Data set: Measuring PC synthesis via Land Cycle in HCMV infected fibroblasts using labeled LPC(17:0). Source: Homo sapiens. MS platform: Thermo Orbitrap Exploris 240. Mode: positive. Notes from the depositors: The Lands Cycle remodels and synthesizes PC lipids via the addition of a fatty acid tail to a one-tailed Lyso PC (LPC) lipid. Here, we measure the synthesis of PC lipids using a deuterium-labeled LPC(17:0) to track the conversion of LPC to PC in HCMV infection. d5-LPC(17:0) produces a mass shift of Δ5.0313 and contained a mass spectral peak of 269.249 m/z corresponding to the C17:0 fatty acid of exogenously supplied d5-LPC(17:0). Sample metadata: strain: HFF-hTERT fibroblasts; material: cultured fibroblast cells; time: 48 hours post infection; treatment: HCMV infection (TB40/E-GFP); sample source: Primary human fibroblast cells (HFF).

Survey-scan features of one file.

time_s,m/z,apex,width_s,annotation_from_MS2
717,750.7113,1.5e6,5,
720,874.7844,1.0e7,7,
720,958.8785,5.5e6,7,
720,836.7688,4.6e6,7,TG 49:1; C52H98O6 [M+NH4]+
720,920.8625,2.8e6,7,
720,879.7397,2.3e6,7,
720,944.8629,1.2e6,7,
720,841.7241,1.0e6,7,
720,916.8313,7.0e5,7,
721,924.7997,8.5e5,7,TG 56:6; C59H102O6 [M+NH4]+
721,910.7842,6.8e5,5,C58H104NO6+
723,654.6180,7.9e5,5,
724,659.5733,1.6e6,5,
724,738.7117,6.8e5,6,
725,900.7999,9.8e6,8,
725,984.8941,4.6e6,9,
725,905.7553,2.3e6,8,
725,970.8785,1.1e6,10,
726,862.7844,4.5e6,8,
727,824.7691,7.1e6,5,
727,908.8625,4.2e6,4,
727,946.8786,2.2e6,9,
727,829.7245,1.7e6,5,
727,867.7397,1.0e6,7,
727,894.8474,8.1e5,5,
730,912.7998,9.3e5,7,TG 55:5; C58H102O6 [M+NH4]+
731,776.7270,1.2e6,6,
731,692.6334,1.1e6,5,
731,697.5888,8.8e5,5,
732,934.8781,6.8e6,6,
732,855.7398,2.8e6,6,
732,920.8626,1.4e6,5,
732,892.8312,8.3e5,6,
733,850.7844,1.4e7,6,
733,647.5733,3.6e6,4,
733,888.8000,1.7e6,10,
733,726.7116,1.1e6,4,
733,642.6180,7.4e5,4,
734,924.7998,1.1e6,5,TG 56:6; C59H102O6 [M+NH4]+
734,1272.1582,7.7e5,4,
734,938.8154,6.5e5,7,C60H108NO6+
735,718.6490,7.3e5,5,CE 22:4; C49H80O2 [M+NH4]+
736,960.8940,8.7e6,7,
736,881.7553,3.6e6,7,
736,946.8786,2.0e6,7,
736,918.8468,1.1e6,8,
739,876.8000,2.1e7,7,
739,369.3515,1.5e7,5,
739,668.6336,1.0e7,5,CE 18:1; C45H78O2 [M+NH4]+
739,673.5886,9.1e6,6,
739,1319.2344,3.7e6,3,C90H160NO4+
739,1324.1896,3.4e6,4,
739,738.7116,1.0e6,5,
739,689.5626,9.1e5,6,
740,838.7844,8.9e6,4,TG 49:0; C52H100O6 [M+NH4]+
740,752.7269,5.8e6,5,
740,908.8630,9.8e5,5,
740,710.6802,9.6e5,6,
740,881.8320,7.4e5,7,
740,922.8781,4.3e6,5,
740,843.7396,1.2e6,5,
742,926.8153,1.6e6,7,TG 56:5; C59H104O6 [M+NH4]+
742,1010.9095,7.2e5,7,
743,902.8156,1.4e7,7,TG 54:3; C57H104O6 [M+NH4]+
743,986.9097,7.5e6,7,
743,944.8629,9.5e5,7,
743,923.7447,7.3e5,6,
744,907.7709,2.9e6,7,
744,972.8941,1.8e6,7,
744,869.8312,9.7e5,5,
745,864.8001,1.7e7,5,TG 51:1; C54H102O6 [M+NH4]+
745,948.8941,1.1e7,5,
745,869.7553,3.2e6,5,
745,934.8781,2.8e6,5,
745,906.8467,1.3e6,5,
745,885.7293,6.7e5,6,
746,694.6490,1.6e6,5,CE 20:2; C47H80O2 [M+NH4]+
746,699.6044,1.2e6,6,
746,778.7426,1.0e6,5,
748,369.3515,5.7e6,6,
748,656.6336,1.2e6,5,CE 17:0; C44H78O2 [M+NH4]+
749,661.5889,4.7e6,5,
749,740.7273,2.0e6,5,
749,1300.1896,1.2e6,4,
750,890.8156,8.6e6,7,TG 53:2; C56H104O6 [M+NH4]+
750,895.7710,1.8e6,7,
751,974.9097,4.1e6,7,
751,914.8154,1.0e6,8,TG 55:4; C58H104O6 [M+NH4]+
753,852.8001,1.8e7,5,
753,936.8937,1.1e7,5,
753,857.7554,3.9e6,5,
753,922.8782,2.2e6,5,
753,894.8469,1.3e6,5,
753,873.7293,7.9e5,5,
753,687.6044,6.6e5,5,
754,928.8312,1.2e6,16,TG 56:4; C59H106O6 [M+NH4]+
755,720.6647,1.2e6,5,
755,804.7582,8.1e5,5,
755,725.6200,7.4e5,5,
757,883.8467,1.3e6,5,
758,878.8157,1.7e7,5,TG 52:1; C55H104O6 [M+NH4]+
758,883.7710,4.0e6,5,
758,899.7450,8.4e5,5,
758,962.9098,9.9e6,6,
758,948.8942,2.2e6,5,
758,920.8624,1.3e6,6,
758,916.8312,1.0e6,12,TG 55:3; C58H106O6 [M+NH4]+
763,909.7867,1.9e6,7,
763,754.7427,7.9e5,5,
763,904.8313,8.3e6,7,TG 54:2; C57H106O6 [M+NH4]+
763,988.9255,4.8e6,7,
763,369.3515,2.1e6,7,
763,675.6045,2.1e6,5,
763,974.9099,1.1e6,7,
763,946.8787,7.4e5,7,
765,866.8158,1.3e7,5,
765,950.9098,7.5e6,6,
765,871.7711,2.7e6,5,
765,936.8939,1.7e6,6,
765,908.8625,1.1e6,6,
767,701.6200,1.7e6,5,
767,696.6647,1.4e6,5,
767,780.7583,1.2e6,4,
767,930.8468,1.5e6,8,
767,1014.9412,1.0e6,7,
767,942.8472,8.0e5,7,TG 57:4; C60H108O6 [M+NH4]+
770,892.8314,6.1e6,6,TG 53:1; C56H106O6 [M+NH4]+
770,976.9254,4.1e6,6,
770,897.7870,1.4e6,6,
774,918.8470,1.5e6,7,
775,1002.9411,8.7e5,7,
776,908.8990,6.5e5,4,
777,880.8315,6.8e6,5,
777,964.9255,4.4e6,5,
777,885.7867,1.6e6,5,
777,950.9099,1.1e6,5,
777,956.8630,6.9e5,12,C61H114NO6+
781,850.8209,7.2e5,6,
782,906.8470,2.8e6,6,
782,911.8024,7.1e5,6,
783,990.9412,1.7e6,6,
783,748.6958,9.1e5,4,
783,832.7896,6.4e5,4,
787,932.8625,1.1e6,7,TG 56:2; C59H110O6 [M+NH4]+
787,1016.9568,7.0e5,7,
788,922.9146,1.2e6,5,
788,838.8210,1.1e6,5,
789,894.8471,1.2e6,5,TG 53:0; C56H108O6 [M+NH4]+
790,978.9411,8.6e5,4,
794,920.8626,8.1e5,6,TG 55:1; C58H110O6 [M+NH4]+
800,908.8626,1.6e6,5,TG 54:0; C57H110O6 [M+NH4]+
800,992.9567,1.1e6,5,
800,936.9301,7.0e5,4,
800,852.8366,6.8e5,5,
809,960.8944,7.5e5,7,C61H118NO6+
821,757.6824,1.4e6,5,
821,752.7271,1.3e6,5,
821,836.8206,1.2e6,5,
821,369.3515,9.2e5,5,
846,780.7584,6.7e5,5,
920,209.1171,6.6e5,4,
974,209.1172,6.7e5,35,
1015,209.1172,7.6e5,39,
1031,209.1172,7.4e5,7,
1043,489.2247,8.1e5,494,
1045,441.2247,1.4e6,507,
1054,209.1172,7.7e5,21,
1055,399.1778,2.4e6,484,
1059,381.1672,6.6e5,500,
1060,436.2693,8.8e5,632,
1068,376.2118,1.1e6,646,
1077,209.1172,8.1e5,29,
1082,478.3163,6.6e5,541,
1084,394.2224,1.4e6,618,
1101,358.2013,1.1e6,827,
1115,209.1172,7.8e5,43,
1135,209.1172,7.4e5,12,
1152,209.1172,7.3e5,30,
1182,209.1172,7.0e5,19,
1203,209.1172,6.9e5,17,
1211,492.4046,2.4e6,622,
1247,209.1172,7.1e5,48,
1263,209.1172,7.8e5,12,
1268,413.2662,9.6e5,823,
1289,209.1172,7.0e5,18,
1291,493.4080,7.4e5,574,
1305,209.1172,7.0e5,21,
1358,513.8428,3.2e6,3,
1358,471.7960,1.1e6,7,
1358,453.7852,7.7e5,6,
1358,379.0139,6.9e5,4,
1621,256.2633,1.4e7,21,
1634,284.2946,1.5e7,16,
1647,413.2662,4.1e6,14,
1648,492.4046,5.4e6,12,
1648,478.3890,1.0e6,13,
1649,391.2843,8.0e6,14,
1654,338.3417,3.3e6,9,C22H43NO [M+H]+
